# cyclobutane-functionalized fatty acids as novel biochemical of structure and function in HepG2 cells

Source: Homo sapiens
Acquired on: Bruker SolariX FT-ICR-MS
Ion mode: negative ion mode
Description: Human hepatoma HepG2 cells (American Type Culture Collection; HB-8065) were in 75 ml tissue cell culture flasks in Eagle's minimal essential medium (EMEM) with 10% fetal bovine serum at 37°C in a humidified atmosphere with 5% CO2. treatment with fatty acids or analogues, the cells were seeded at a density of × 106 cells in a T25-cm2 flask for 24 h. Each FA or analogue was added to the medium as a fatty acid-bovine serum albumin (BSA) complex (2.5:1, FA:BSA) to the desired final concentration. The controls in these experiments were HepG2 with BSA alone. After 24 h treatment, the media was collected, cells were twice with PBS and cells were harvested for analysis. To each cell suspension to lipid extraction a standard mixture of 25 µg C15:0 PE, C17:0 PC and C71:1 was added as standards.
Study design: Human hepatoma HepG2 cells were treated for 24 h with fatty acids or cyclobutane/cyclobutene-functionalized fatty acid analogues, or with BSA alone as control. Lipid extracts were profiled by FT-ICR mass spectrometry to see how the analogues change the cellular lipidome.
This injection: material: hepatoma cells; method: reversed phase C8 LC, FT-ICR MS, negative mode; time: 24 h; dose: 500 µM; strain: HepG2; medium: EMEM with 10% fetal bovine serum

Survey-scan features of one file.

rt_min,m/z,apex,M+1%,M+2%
0.52,649.902,8.0e4,-,-
0.55,827.085,8.7e4,-,-
0.73,827.081,7.0e4,-,-
1.05,649.939,6.8e4,-,-
1.25,671.068,8.4e4,-,-
1.43,827.084,8.4e4,-,-
1.76,827.085,1.0e5,-,-
2.14,827.083,9.1e4,-,-
2.35,649.864,7.0e4,-,-
2.41,671.069,1.2e5,-,-
2.84,827.084,1.0e5,-,-
3.71,827.083,1.1e5,-,-
4.35,671.069,1.1e5,-,-
4.59,827.082,9.3e4,-,-
4.78,671.068,7.6e4,-,-
4.96,650.127,1.1e5,-,-
5.21,671.068,9.5e4,-,-
6.00,650.211,6.7e4,-,-
6.12,671.068,1.2e5,-,-
6.29,671.068,7.9e4,-,-
6.92,671.068,8.4e4,-,-
7.30,827.082,1.2e5,-,-
7.50,671.068,9.5e4,-,-
7.87,827.083,9.2e4,-,-
8.13,671.068,1.2e5,-,-
8.63,827.085,8.8e4,-,-
8.92,827.084,1.2e5,-,-
9.02,671.068,8.6e4,-,-
9.26,827.082,1.1e5,-,-
9.31,671.068,9.5e4,-,-
9.47,671.067,7.5e4,-,-
9.65,827.083,9.1e4,-,-
9.78,671.067,1.0e5,-,-
9.89,827.084,1.2e5,-,-
10.98,827.085,1.1e5,-,-
11.08,671.068,1.1e5,-,-
11.16,459.196,1.3e5,-,-
11.34,827.083,9.7e4,-,-
11.46,981.099,1.0e5,-,-
11.78,671.068,1.2e5,-,-
11.93,827.083,9.5e4,-,-
12.10,827.083,1.0e5,-,-
12.52,827.086,1.0e5,-,-
12.85,981.099,1.1e5,-,-
13.37,828.555,1.0e5,-,-
13.49,671.069,1.1e5,-,-
13.73,827.083,1.2e5,-,-
13.82,671.068,1.1e5,-,-
13.86,388.151,1.0e5,-,-
13.97,802.541,9.1e4,-,-
14.00,265.146,1.1e5,-,-
14.07,649.602,7.3e4,-,-
14.15,671.068,8.8e4,-,-
14.23,777.528,8.0e4,-,-
14.38,671.068,9.0e4,-,-
14.44,807.575,8.4e4,-,-
14.49,829.559,1.1e5,-,-
14.59,671.069,1.2e5,-,-
14.64,827.083,1.2e5,-,-
14.67,650.060,8.3e4,-,-
15.01,807.575,8.9e4,-,-
15.10,777.530,1.1e5,-,-
15.37,803.544,9.6e4,-,-
15.37,311.166,8.6e4,-,-
15.40,827.083,1.0e5,-,-
15.52,671.068,1.1e5,-,-
15.53,854.572,9.1e4,-,-
15.65,777.530,1.3e5,-,-
15.65,803.544,1.1e5,-,-
15.68,827.083,1.2e5,-,-
15.83,777.530,1.1e5,-,-
15.89,671.068,1.2e5,-,-
16.07,450.257,9.2e4,-,-
16.19,808.579,1.3e5,-,-
16.21,833.589,1.3e5,-,-
16.25,857.653,1.2e5,-,-
16.25,805.560,1.1e5,-,-
16.27,749.564,1.2e5,-,-
16.33,671.068,9.3e4,-,-
16.36,599.400,1.1e5,-,-
16.37,827.083,1.0e5,-,-
16.43,300.203,7.9e4,-,-
16.55,329.188,1.0e5,-,-
16.55,808.578,7.8e4,-,-
16.73,671.068,1.0e5,-,-
16.79,649.818,6.8e4,-,-
16.85,981.100,1.0e5,-,-
16.97,650.248,8.0e4,-,-
17.01,805.560,8.1e4,-,-
17.04,808.578,1.2e5,-,-
17.07,833.589,1.0e5,-,-
17.15,339.197,9.4e4,-,-
17.28,827.083,1.2e5,-,-
17.42,649.703,7.0e4,-,-
17.43,854.569,1.2e5,-,-
17.45,538.307,6.7e4,-,-
17.54,453.276,1.3e5,-,-
17.66,833.589,1.0e5,-,-
17.69,653.288,1.2e5,-,-
17.73,827.083,1.0e5,-,-
